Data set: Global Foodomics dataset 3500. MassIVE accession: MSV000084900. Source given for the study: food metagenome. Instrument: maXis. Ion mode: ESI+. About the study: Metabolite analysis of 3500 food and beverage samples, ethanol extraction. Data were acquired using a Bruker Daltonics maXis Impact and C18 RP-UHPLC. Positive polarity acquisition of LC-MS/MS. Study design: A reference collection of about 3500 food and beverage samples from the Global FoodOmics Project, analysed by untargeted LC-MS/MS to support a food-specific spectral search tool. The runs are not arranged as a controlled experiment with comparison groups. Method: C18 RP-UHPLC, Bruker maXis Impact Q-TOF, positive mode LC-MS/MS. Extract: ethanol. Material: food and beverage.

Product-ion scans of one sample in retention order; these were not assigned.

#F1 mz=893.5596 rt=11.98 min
539.2426,100.0
540.2474,36.2
541.2497,10.0
559.5171,4.4
583.2358,5.8
615.2565,25.6
616.2633,15.2
893.5577,28.0

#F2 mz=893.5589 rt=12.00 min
539.2426,100.0
540.2450,39.5
541.2488,6.8
559.5245,4.6
615.2583,27.6
616.2634,11.8
759.5787,5.8
893.5589,30.0

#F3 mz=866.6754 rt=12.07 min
190.9025,6.4
533.2568,18.1
534.2578,4.8
559.5214,4.9
592.2685,22.9
593.2770,33.4
594.2892,4.7
863.5012,10.9
864.6492,4.6
866.6720,100.0

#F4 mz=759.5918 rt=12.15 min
317.8815,9.6
347.1856,12.8
349.2019,11.6
351.2164,34.4
352.2119,8.9
450.8614,6.8
756.5795,15.4
757.5674,29.9
759.5897,100.0

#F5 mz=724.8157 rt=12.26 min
295.8985,13.4
319.2263,9.3
685.4389,8.9
709.4700,10.7
709.8120,12.0
710.1478,7.6
721.4940,8.0
724.8113,100.0

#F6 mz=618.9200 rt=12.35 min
331.9534,25.3
351.9615,17.3
393.9623,27.3
455.9867,18.2
475.9887,20.8
477.9964,26.8
540.0079,100.0
558.0215,40.7
615.5851,31.0
616.5778,33.1

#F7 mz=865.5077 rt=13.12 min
226.9520,9.2
320.8625,5.6
583.2562,22.8
584.2548,7.2
585.2516,6.0
605.2339,14.0
606.2454,6.0
609.2694,6.6
641.5111,15.0
794.5106,5.2
861.4748,54.1
862.4820,100.0
863.4865,98.4
865.5076,91.3

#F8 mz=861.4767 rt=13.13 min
158.9639,2.2
198.9751,3.8
226.9509,7.7
283.0179,11.2
575.5043,3.7
576.4976,2.3
583.2549,10.4
605.2393,8.2
606.2388,3.9
607.2536,2.6
609.2630,3.2
791.4749,4.1
793.4929,5.3
861.4781,100.0

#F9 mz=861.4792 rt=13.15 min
226.9525,33.5
283.0186,43.9
320.8643,13.8
336.9262,10.2
388.8510,9.6
456.8415,14.0
576.5098,8.8
583.2570,11.8
605.2354,9.2
791.4800,11.0
793.4963,11.3
794.4958,12.0
858.5183,10.6
861.4791,100.0

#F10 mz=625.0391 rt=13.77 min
477.9911,4.5
540.0054,11.7
622.0291,100.0
623.0311,17.9

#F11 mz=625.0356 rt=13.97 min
477.9885,4.0
540.0060,11.4
622.0291,100.0
623.0322,19.5
